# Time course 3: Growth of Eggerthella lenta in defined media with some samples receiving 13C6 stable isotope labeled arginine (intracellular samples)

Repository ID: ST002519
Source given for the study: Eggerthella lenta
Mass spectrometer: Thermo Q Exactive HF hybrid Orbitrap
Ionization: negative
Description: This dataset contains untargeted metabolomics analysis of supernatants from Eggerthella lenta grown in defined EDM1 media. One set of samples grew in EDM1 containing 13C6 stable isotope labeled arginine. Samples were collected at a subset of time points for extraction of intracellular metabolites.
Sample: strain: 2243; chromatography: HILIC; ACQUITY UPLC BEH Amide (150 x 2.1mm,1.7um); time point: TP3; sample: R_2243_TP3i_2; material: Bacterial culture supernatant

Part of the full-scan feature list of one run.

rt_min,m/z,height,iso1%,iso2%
7.03,276.890,2.1e4,-,-
7.03,215.974,1.7e4,-,-
7.03,362.848,1.4e4,-,-
7.03,218.964,1.3e4,-,-
7.04,190.861,2.2e4,-,-
7.04,348.822,1.6e4,-,-
7.04,135.921,1.3e4,-,-
7.06,68.996,5.3e4,-,-
7.06,162.940,3.4e4,-,-
7.06,180.931,2.2e4,-,-
7.06,170.871,2.1e4,-,-
7.06,160.842,1.7e4,-,-
7.06,83.931,1.6e4,-,-
7.06,162.839,1.3e4,-,-
7.07,328.810,1.5e5,24,14
7.07,132.868,9.5e4,-,-
7.07,180.900,5.6e4,-,-
7.07,194.924,5.2e4,-,-
7.07,274.891,3.9e4,-,-
7.07,272.820,3.9e4,-,-
7.07,217.880,3.4e4,-,-
7.07,136.863,3.3e4,-,-
7.07,192.900,2.4e4,-,-
7.07,172.868,2.1e4,-,-
7.07,164.898,1.9e4,-,-
7.07,300.815,1.8e4,-,-
7.07,215.869,1.7e4,-,-
7.07,326.816,1.5e4,-,-
7.07,217.866,1.5e4,-,-
7.07,126.881,1.3e4,-,-
7.07,327.859,1.3e4,-,-
7.09,116.932,3.5e4,-,-
7.09,91.007,1.5e4,-,-
7.09,338.859,1.2e4,-,-
7.11,175.925,2.5e4,-,-
7.11,115.930,2.5e4,-,-
7.11,115.912,2.4e4,-,-
7.11,158.939,1.5e4,-,-
7.11,133.924,1.5e4,-,-
7.11,144.914,1.4e4,-,-
7.12,276.018,1.7e5,-,-
7.12,232.931,1.5e5,20,-
7.12,100.952,1.5e5,-,-
7.12,213.010,1.5e5,-,-
7.12,144.891,1.1e5,-,-
7.12,233.930,6.5e4,-,-
7.12,278.018,6.3e4,-,-
7.12,202.929,6.3e4,-,-
7.12,230.013,6.1e4,-,-
7.12,105.989,5.3e4,-,-
7.12,171.932,5.3e4,-,-
7.12,116.905,5.0e4,-,-
7.12,275.010,4.3e4,-,-
7.12,186.023,3.6e4,-,-
7.12,248.922,2.9e4,-,-
7.12,188.942,2.9e4,-,-
7.12,363.108,2.8e4,-,-
7.12,122.976,2.5e4,-,-
7.12,225.897,2.4e4,-,-
7.12,189.932,2.4e4,-,-
7.12,214.935,2.2e4,-,-
7.12,168.981,2.0e4,-,-
7.12,321.015,1.7e4,-,-
7.12,85.947,1.6e4,-,-
7.12,173.969,1.4e4,-,-
7.14,229.937,7.0e4,-,-
7.14,219.950,2.2e4,-,-
7.15,129.936,1.5e5,-,-
7.15,145.927,1.1e5,-,-
7.15,144.929,9.0e4,-,-
7.15,68.996,7.2e4,-,-
7.15,236.953,4.7e4,-,-
7.15,183.934,4.5e4,-,-
7.15,80.975,3.0e4,-,-
7.15,84.939,2.3e4,-,-
7.15,255.927,2.3e4,-,-
7.15,280.014,2.2e4,-,-
7.15,201.958,1.9e4,-,-
7.15,342.878,1.6e4,-,-
7.15,216.877,1.5e4,-,-
7.15,197.910,1.5e4,-,-
7.15,265.989,1.5e4,-,-
7.15,84.009,1.2e4,-,-
7.16,136.910,2.7e4,-,-
7.17,115.926,1.1e5,-,-
7.17,145.070,2.2e4,-,-
7.17,61.997,2.0e4,-,-
7.17,175.930,1.6e4,-,-
7.17,145.891,1.5e4,-,-
7.17,315.938,1.4e4,-,-
7.17,98.972,1.4e4,-,-
7.17,164.035,1.2e4,-,-
7.18,215.877,9.4e4,-,-
7.18,132.923,8.3e4,-,-
7.18,102.938,6.3e4,-,-
7.18,144.916,5.5e4,-,-
7.18,102.949,4.0e4,-,-
7.18,128.929,3.7e4,-,-
7.18,184.007,3.6e4,-,-
7.18,178.903,2.9e4,-,-
7.18,138.890,2.7e4,-,-
7.18,207.919,2.5e4,-,-
7.18,121.905,2.5e4,-,-
7.18,159.939,1.9e4,-,-
7.18,182.897,1.8e4,-,-
7.18,281.950,1.7e4,-,-
7.18,144.943,1.7e4,-,-
7.18,326.816,1.4e4,-,-
7.19,177.903,1.7e5,-,-
7.19,153.869,1.2e5,-,-
7.19,144.955,1.2e5,14,-
7.19,192.929,1.1e5,-,-
7.19,255.822,1.1e5,-,-
7.19,257.819,9.6e4,-,-
7.19,132.900,8.0e4,-,-
7.19,119.908,7.4e4,-,-
7.19,165.894,6.6e4,-,-
7.19,160.936,6.2e4,-,-
7.19,265.851,5.6e4,-,-
7.19,219.845,4.5e4,-,-
7.19,325.862,3.9e4,-,-
7.19,267.848,3.8e4,-,-
7.19,90.934,3.7e4,-,-
7.19,229.874,3.5e4,-,-
7.19,259.816,3.3e4,-,-
7.19,317.831,2.9e4,-,-
7.19,245.849,2.5e4,-,-
7.19,372.808,2.1e4,-,-
7.19,197.808,1.8e4,-,-
7.19,231.871,1.8e4,-,-
7.19,236.929,1.7e4,-,-
7.19,193.070,1.7e4,-,-
7.19,307.881,1.7e4,-,-
7.19,261.892,1.4e4,-,-
7.19,172.868,1.2e4,-,-
7.20,315.833,3.5e4,-,-
7.20,221.843,2.9e4,-,-
7.20,335.912,2.9e4,-,-
7.20,128.062,1.9e4,-,-
7.20,235.820,1.8e4,-,-
7.20,115.570,1.8e4,-,-
7.20,128.038,1.8e4,-,-
7.20,157.863,1.4e4,-,-
7.22,201.859,6.7e4,-,-
7.22,243.899,1.6e4,-,-
7.22,209.919,1.6e4,-,-
7.22,268.877,1.3e4,-,-
7.23,155.866,7.3e4,-,-
7.23,91.001,1.2e4,-,-
7.24,216.854,1.5e5,-,-
7.24,234.820,7.1e4,-,-
7.24,83.931,3.1e4,-,-
7.24,334.892,2.0e4,-,-
7.24,206.906,1.7e4,-,-
7.24,148.939,1.4e4,-,-
7.24,242.854,1.2e4,-,-
7.24,253.794,1.2e4,-,-
7.24,236.870,1.2e4,-,-
7.25,161.914,1.1e5,-,-
7.25,132.868,8.9e4,-,-
7.25,294.831,6.6e4,-,-
7.25,217.854,3.6e4,-,-
7.25,117.042,2.6e4,-,-
7.25,202.858,2.2e4,-,-
7.25,386.842,1.9e4,-,-
7.25,174.887,1.9e4,-,-
7.25,218.854,1.9e4,-,-
7.25,135.902,1.6e4,-,-
7.25,419.853,1.5e4,-,-
7.25,196.853,1.3e4,-,-
7.25,344.878,1.3e4,-,-
7.25,173.829,1.2e4,-,-
7.27,199.851,7.3e4,-,-
7.27,212.911,3.5e4,-,-
7.27,118.933,3.4e4,-,-
7.27,116.273,1.8e4,-,-
7.27,262.912,1.2e4,-,-
7.28,115.898,1.7e5,-,-
7.28,144.892,1.1e5,-,-
7.28,144.917,6.1e4,-,-
7.28,90.988,4.2e4,-,-
7.28,194.856,1.8e4,-,-
7.28,343.886,1.3e4,-,-
7.29,100.915,1.6e5,-,-
7.29,100.953,1.2e5,-,-
7.29,169.834,6.8e4,-,-
7.29,167.837,6.0e4,-,-
7.29,119.908,5.9e4,-,-
7.29,171.831,3.5e4,-,-
7.29,198.865,3.5e4,-,-
7.29,224.909,2.6e4,-,-
7.29,101.220,1.5e4,-,-
7.29,154.869,1.4e4,-,-
7.29,100.649,1.4e4,-,-
7.29,82.972,1.4e4,-,-
7.29,176.895,1.2e4,-,-
7.30,313.837,4.3e4,-,-
7.30,148.919,3.3e4,-,-
7.30,236.817,2.5e4,-,-
7.30,338.859,2.1e4,-,-
7.30,388.842,1.9e4,-,-
7.30,174.864,1.7e4,-,-
7.30,277.829,1.6e4,-,-
7.30,261.851,1.6e4,-,-
7.30,174.930,1.4e4,-,-
7.30,385.834,1.4e4,-,-
7.31,116.935,1.6e4,-,-
7.32,244.849,1.3e5,-,-
7.32,118.927,1.2e5,-,-
7.32,115.916,8.1e4,-,-
7.32,155.010,6.9e4,-,-
7.32,196.895,2.9e4,-,-
7.32,295.831,2.4e4,-,-
7.32,310.842,2.3e4,-,-
7.32,95.976,2.0e4,-,-
7.32,363.944,1.7e4,-,-
7.32,101.924,1.6e4,-,-
7.32,331.933,1.2e4,-,-
7.33,100.930,7.2e4,-,-
7.33,192.911,4.4e4,-,-
7.33,196.903,4.1e4,-,-
7.33,115.928,3.4e4,-,-
7.33,100.940,2.9e4,-,-
7.33,144.934,2.1e4,-,-
7.33,214.859,1.9e4,-,-
7.33,195.914,1.6e4,-,-
7.33,113.008,1.5e4,-,-
7.33,162.914,1.4e4,-,-
7.33,145.416,1.3e4,-,-
7.33,164.035,1.3e4,-,-
7.33,185.911,1.2e4,-,-
7.35,188.942,1.2e4,-,-
7.35,145.891,1.2e4,-,-
7.36,293.974,1.1e5,-,-
7.36,94.981,4.5e4,-,-
7.36,157.931,4.3e4,-,-
7.36,230.967,4.1e4,-,-
7.36,295.975,3.7e4,-,-
7.36,292.967,3.5e4,-,-
7.36,338.972,1.6e4,-,-
7.36,211.886,1.5e4,-,-
7.36,175.909,1.4e4,-,-
7.36,78.959,1.3e4,-,-
7.37,130.051,1.8e5,-,-
7.37,115.899,1.4e5,-,-
7.37,195.906,1.3e5,-,-
7.37,115.925,1.1e5,-,-
7.37,115.926,1.0e5,-,-
7.37,96.970,9.6e4,-,-
7.37,129.039,7.7e4,-,-
7.37,143.916,5.7e4,-,-
7.37,160.062,5.6e4,-,-
7.37,148.044,4.7e4,-,-
7.37,171.947,4.4e4,-,-
7.37,214.880,4.2e4,-,-
7.37,131.035,3.1e4,-,-
7.37,97.931,2.8e4,-,-
7.37,119.924,2.6e4,-,-
7.37,195.914,2.2e4,-,-
7.37,91.007,2.2e4,-,-
7.37,187.889,1.8e4,-,-
7.37,140.986,1.7e4,-,-
7.37,216.877,1.7e4,-,-
7.37,275.888,1.6e4,-,-
7.37,113.949,1.3e4,-,-
7.37,133.924,1.2e4,-,-
7.37,231.925,1.2e4,-,-
7.38,256.847,3.7e4,-,-
7.38,314.835,1.2e4,-,-
7.40,101.936,1.9e4,-,-
7.40,284.841,1.7e4,-,-
7.40,209.919,1.3e4,-,-
7.40,303.914,1.2e4,-,-
7.41,312.836,1.6e5,-,-
7.41,223.909,1.4e5,-,-
7.41,115.917,6.4e4,-,-
7.41,100.930,6.1e4,-,-
7.41,229.901,4.8e4,-,-
7.41,171.911,3.2e4,-,-
7.41,260.916,2.9e4,-,-
7.41,170.833,2.0e4,-,-
7.41,315.938,1.5e4,-,-
7.41,156.012,1.3e4,-,-
7.41,197.910,1.2e4,-,-
7.41,290.854,1.2e4,-,-
7.43,335.891,1.3e5,-,-
7.43,285.909,1.1e5,10,-
7.43,100.930,5.9e4,-,-
7.43,134.923,2.0e4,-,-
7.43,277.877,2.0e4,-,-
7.43,236.817,1.7e4,-,-
7.43,101.937,1.3e4,-,-
7.43,271.897,1.2e4,-,-
7.43,173.922,1.2e4,-,-
7.43,242.873,1.2e4,-,-
7.44,118.933,3.4e4,-,-
7.44,171.832,2.1e4,-,-
7.44,243.899,1.3e4,-,-
7.44,385.834,1.2e4,-,-
7.45,115.916,7.4e4,-,-
7.45,75.009,4.0e4,-,-
7.45,144.917,3.6e4,-,-
7.45,289.886,2.3e4,-,-
7.45,144.912,1.7e4,-,-
7.45,174.864,1.3e4,-,-
7.46,169.834,4.7e4,-,-
7.46,234.872,2.1e4,-,-
7.46,336.891,1.8e4,-,-
7.46,113.008,1.7e4,-,-
7.46,257.914,1.5e4,-,-
7.46,338.796,1.5e4,-,-
7.46,148.939,1.2e4,-,-
7.47,239.903,9.1e4,-,-
7.47,132.868,6.8e4,-,-
7.47,201.906,4.7e4,15,-
7.47,311.834,2.9e4,-,-
7.47,340.796,1.6e4,-,-
7.47,379.821,1.4e4,-,-
7.47,187.098,1.2e4,-,-
7.48,100.915,1.5e5,-,-
7.48,116.905,6.8e4,-,-
7.48,275.880,4.8e4,-,-
7.48,83.931,3.2e4,-,-
7.48,133.051,3.1e4,-,-
7.48,188.933,2.5e4,-,-
7.48,116.924,1.9e4,-,-
7.48,92.929,1.5e4,-,-
7.50,144.892,1.0e5,-,-
7.50,116.897,2.3e4,-,-
7.51,115.944,1.7e5,-,-
7.51,100.953,9.3e4,-,-
7.51,116.953,5.5e4,-,-
7.51,167.837,3.9e4,-,-
7.51,117.043,2.4e4,-,-
7.51,116.944,1.9e4,-,-
7.52,116.906,5.0e4,-,-
7.52,240.871,2.8e4,-,-
7.52,136.863,2.5e4,-,-
7.52,333.897,1.5e4,-,-
7.52,262.912,1.4e4,-,-
7.52,385.868,1.4e4,-,-
7.53,328.904,2.6e4,-,-
7.53,286.909,1.3e4,-,-
7.53,123.902,1.2e4,-,-
7.54,115.898,1.4e5,-,-
7.54,403.879,2.8e4,-,-
7.54,116.932,2.7e4,-,-
7.54,238.870,2.1e4,-,-
7.54,101.936,1.3e4,-,-
7.54,158.046,1.3e4,-,-
7.55,68.996,4.8e4,-,-
7.55,164.957,4.8e4,-,-
7.55,237.871,2.1e4,-,-
7.55,236.871,1.4e4,-,-
7.57,258.916,6.5e4,-,-
7.57,353.896,3.0e4,-,-
7.57,174.956,2.9e4,-,-
7.57,119.947,2.7e4,-,-
7.57,182.897,1.5e4,-,-
7.57,191.932,1.4e4,-,-
7.58,144.956,7.0e4,-,-
7.58,184.916,6.5e4,-,-
7.58,102.957,4.9e4,-,-
7.58,375.878,2.1e4,-,-
7.58,98.972,2.1e4,-,-
7.58,421.884,1.8e4,-,-
7.58,235.954,1.4e4,-,-
7.59,172.958,1.0e5,-,-
7.59,326.904,6.5e4,-,-
7.59,218.963,4.9e4,-,-
7.59,272.883,3.2e4,-,-
7.59,117.042,2.7e4,-,-
7.59,252.904,2.0e4,-,-
7.59,197.963,1.9e4,-,-
7.59,238.932,1.8e4,-,-
7.59,371.901,1.7e4,-,-
7.59,128.063,1.7e4,-,-
7.59,264.935,1.6e4,-,-
7.59,332.922,1.6e4,-,-
7.59,443.866,1.5e4,-,-
7.59,303.914,1.5e4,-,-
7.59,98.907,1.3e4,-,-
7.59,255.881,1.3e4,-,-
7.59,232.945,1.2e4,-,-
7.60,91.020,3.5e4,-,-
7.60,256.044,2.8e4,-,-
7.60,90.989,2.4e4,-,-
7.60,306.919,2.0e4,-,-
7.60,400.909,1.8e4,-,-
7.60,254.927,1.2e4,-,-
7.61,346.014,2.2e4,-,-
7.62,73.030,5.8e4,-,-
7.62,100.930,3.9e4,-,-
7.62,112.999,3.9e4,-,-
7.62,278.026,3.5e4,-,-
7.62,388.879,1.4e4,-,-
7.62,119.024,1.4e4,-,-
7.62,439.889,1.3e4,-,-
7.64,115.897,1.1e5,-,-
7.64,100.952,8.6e4,-,-
